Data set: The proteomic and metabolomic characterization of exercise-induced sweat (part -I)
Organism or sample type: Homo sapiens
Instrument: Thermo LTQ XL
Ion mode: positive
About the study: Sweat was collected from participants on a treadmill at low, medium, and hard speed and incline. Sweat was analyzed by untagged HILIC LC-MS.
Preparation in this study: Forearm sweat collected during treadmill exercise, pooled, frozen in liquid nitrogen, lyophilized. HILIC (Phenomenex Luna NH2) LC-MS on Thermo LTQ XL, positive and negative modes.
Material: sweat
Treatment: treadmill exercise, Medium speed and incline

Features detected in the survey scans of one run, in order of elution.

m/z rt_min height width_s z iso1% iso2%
409.155 2.11 1.0e5 2 - - -
124.087 2.11 1.1e5 1 - - -
124.086 2.14 9.2e4 1 - - -
87.091 2.15 1.3e5 22 - - -
90.055 2.16 1.0e5 2 - - -
124.086 2.21 1.2e5 4 - - -
104.106 2.21 1.3e5 2 - - -
83.060 2.24 1.1e5 3 - - -
409.151 2.27 8.6e4 2 - - -
90.091 2.30 1.2e5 8 - - -
90.054 2.30 1.1e5 3 - - -
87.091 2.36 1.4e5 4 - - -
124.086 2.38 1.4e5 2 - - -
75.099 2.38 1.1e5 5 - - -
87.091 2.42 1.2e5 7 - - -
124.086 2.44 1.0e5 1 - - -
90.055 2.47 1.1e5 1 - - -
124.087 2.48 1.1e5 1 - - -
83.060 2.51 8.9e4 1 - - -
86.096 2.52 1.3e5 1 - - -
87.091 2.54 1.4e5 2 - - -
86.096 2.54 8.5e4 2 - - -
70.065 2.57 8.2e4 1 - - -
90.055 2.58 9.1e4 1 - - -
87.091 2.61 1.1e5 5 - - -
90.055 2.62 1.0e5 3 - - -
90.055 2.80 1.0e5 2 - - -
409.147 2.85 1.3e5 4 - - -
353.124 2.86 1.2e5 2 - - -
353.120 2.90 1.2e5 1 - - -
353.122 2.94 1.2e5 2 - - -
409.148 2.95 1.4e5 4 - - -
90.055 2.95 1.0e5 3 - - -
353.125 2.96 1.1e5 2 - - -
72.081 2.98 8.7e4 1 - - -
409.154 3.01 1.2e5 1 - - -
90.055 3.02 1.1e5 2 - - -
186.861 3.06 1.3e5 2 - - -
90.055 3.08 1.3e5 4 - - -
73.075 3.10 8.1e4 2 - - -
427.163 3.12 8.6e4 2 - - -
90.091 3.18 1.4e5 4 - - -
122.081 3.26 1.2e5 3 - - -
90.055 3.28 1.3e5 4 - - -
133.104 3.28 1.1e5 1 - - -
90.091 3.31 9.9e4 3 - - -
83.060 3.32 9.9e4 1 - - -
133.105 3.34 9.5e4 2 - - -
115.086 3.36 1.2e5 4 - - -
90.055 3.37 1.1e5 2 - - -
90.054 3.41 1.2e5 2 - - -
87.092 3.42 1.4e5 3 - - -
186.896 3.43 1.4e5 3 - - -
166.086 3.43 1.0e5 3 - - -
87.091 3.46 1.0e5 2 - - -
166.086 3.47 9.5e4 1 - - -
124.087 3.47 9.2e4 2 - - -
61.039 3.50 1.2e5 4 - - -
409.149 3.51 1.2e5 2 - - -
186.876 3.53 1.3e5 2 - - -
61.039 3.55 1.2e5 3 - - -
87.092 3.55 1.2e5 2 - - -
90.055 3.60 1.4e5 4 - - -
86.096 3.68 1.4e5 2 - - -
90.055 3.68 1.0e5 2 - - -
62.060 3.69 1.2e5 4 - - -
195.122 3.70 1.3e5 2 - - -
90.055 3.75 1.1e5 2 - - -
195.123 3.76 1.1e5 3 - - -
86.096 3.85 1.2e5 3 - - -
90.054 3.86 1.2e5 2 - - -
115.086 3.90 9.7e4 1 - - -
139.050 3.91 9.7e4 3 - - -
61.039 3.92 8.6e4 1 - - -
90.055 4.01 1.2e5 5 - - -
79.982 4.02 1.2e5 1 - - -
61.039 4.02 1.1e5 3 - - -
74.060 4.04 1.3e5 7 - - -
124.086 4.10 1.1e5 2 - - -
90.055 4.13 1.1e5 5 - - -
80.986 4.15 1.0e5 1 - - -
195.123 4.16 7.8e4 1 - - -
86.096 4.17 1.2e5 1 - - -
73.076 4.17 7.7e4 1 - - -
124.086 4.18 1.1e5 1 - - -
61.039 4.20 1.1e5 3 - - -
139.050 4.21 1.0e5 3 - - -
174.085 4.22 1.3e5 2 - - -
191.105 4.23 1.3e5 5 - - -
105.042 4.24 1.0e5 2 - - -
139.050 4.25 1.1e5 3 - - -
124.087 4.29 1.3e5 1 - - -
90.055 4.30 1.3e5 8 - - -
72.081 4.30 1.3e5 7 - - -
61.039 4.30 8.6e4 2 - - -
70.065 4.31 7.8e4 1 - - -
90.055 4.34 1.1e5 2 - - -
83.060 4.34 9.8e4 2 - - -
61.039 4.35 8.5e4 2 - - -
139.050 4.36 1.2e5 4 - - -
62.060 4.41 9.6e4 1 - - -
195.122 4.45 1.2e5 3 - - -
124.086 4.46 1.3e5 4 - - -
61.039 4.47 1.1e5 5 - - -
75.099 4.48 7.5e4 1 - - -
86.096 4.48 1.3e5 6 - - -
277.106 4.48 1.2e5 2 - - -
62.060 4.49 1.0e5 1 - - -
119.089 4.50 1.1e5 2 - - -
90.055 4.51 1.1e5 4 - - -
87.091 4.54 1.1e5 2 - - -
139.050 4.54 1.1e5 5 - - -
86.096 4.56 1.4e5 1 - - -
90.054 4.56 1.2e5 1 - - -
195.122 4.58 1.2e5 1 - - -
86.096 4.60 1.0e5 4 - - -
72.081 4.60 1.1e5 4 - - -
73.076 4.61 9.3e4 3 - - -
124.087 4.62 1.2e5 2 - - -
139.050 4.63 1.0e5 1 - - -
174.938 4.65 1.0e5 1 - - -
363.934 4.71 1.3e5 2 - - -
78.031 4.72 1.1e5 3 - - -
199.990 4.81 1.3e5 3 - - -
122.085 4.86 1.1e5 2 - - -
122.084 4.92 1.2e5 2 - - -
83.060 4.92 8.2e4 1 - - -
217.104 4.93 7.9e4 1 - - -
124.087 4.96 1.1e5 1 - - -
65.013 4.96 1.1e5 1 - - -
195.122 4.97 1.1e5 4 - - -
124.099 4.98 1.2e5 1 - - -
87.092 4.98 1.4e5 1 - - -
186.887 4.98 1.2e5 1 - - -
122.084 5.00 1.2e5 5 - - -
86.096 5.03 1.1e5 1 - - -
90.055 5.04 7.4e4 1 - - -
72.081 5.05 1.0e5 3 - - -
186.878 5.07 1.4e5 1 - - -
72.080 5.08 1.3e5 3 - - -
124.086 5.09 1.1e5 3 - - -
217.104 5.10 1.2e5 1 - - -
122.084 5.13 9.4e4 1 - - -
73.076 5.14 9.0e4 2 - - -
72.080 5.16 1.2e5 2 - - -
61.039 5.17 9.6e4 1 - - -
73.076 5.19 1.0e5 2 - - -
75.100 5.21 1.2e5 2 - - -
122.084 5.22 1.1e5 1 - - -
164.029 5.22 1.3e5 5 - - -
72.081 5.25 1.4e5 2 - - -
90.091 5.25 1.1e5 5 - - -
86.096 5.27 1.1e5 3 - - -
124.100 5.31 1.2e5 2 - - -
73.076 5.31 8.9e4 1 - - -
86.096 5.32 8.5e4 1 - - -
72.081 5.34 1.2e5 4 - - -
186.866 5.38 1.4e5 1 - - -
124.087 5.38 1.1e5 2 - - -
90.091 5.40 1.4e5 6 - - -
186.885 5.40 1.3e5 1 - - -
90.976 5.41 8.4e4 2 - - -
86.096 5.43 1.1e5 4 - - -
124.100 5.44 1.2e5 4 - - -
164.029 5.46 1.0e5 2 - - -
186.862 5.46 1.4e5 1 - - -
90.091 5.47 1.3e5 1 - - -
122.084 5.48 1.1e5 1 - - -
113.107 5.48 8.6e4 1 - - -
122.084 5.51 7.9e4 1 - - -
124.100 5.52 1.1e5 2 - - -
86.096 5.52 1.4e5 3 - - -
84.081 5.57 1.3e5 2 - - -
122.084 5.57 1.2e5 3 - - -
124.087 5.62 1.0e5 1 - - -
94.062 5.65 1.4e5 3 - - -
73.076 5.65 1.2e5 2 - - -
84.081 5.67 1.1e5 1 - - -
84.081 5.70 1.2e5 3 - - -
75.100 5.70 1.1e5 6 - - -
94.062 5.70 8.6e4 1 - - -
62.060 5.71 1.1e5 4 - - -
72.080 5.72 1.3e5 4 - - -
75.100 5.79 1.3e5 1 - - -
84.081 5.80 1.1e5 3 - - -
65.019 5.80 1.3e5 2 - - -
124.087 5.84 1.1e5 4 - - -
62.060 5.85 1.2e5 1 - - -
186.881 5.88 1.3e5 1 - - -
73.076 5.88 9.6e4 4 - - -
86.096 5.91 1.1e5 3 - - -
62.060 5.92 1.0e5 3 - - -
124.086 5.94 1.3e5 4 - - -
65.019 5.95 1.1e5 2 - - -
86.096 5.97 1.2e5 1 - - -
186.883 5.98 1.4e5 1 - - -
124.087 6.03 1.3e5 6 - - -
115.086 6.03 1.3e5 3 - - -
86.096 6.03 1.2e5 2 - - -
84.081 6.03 1.1e5 2 - - -
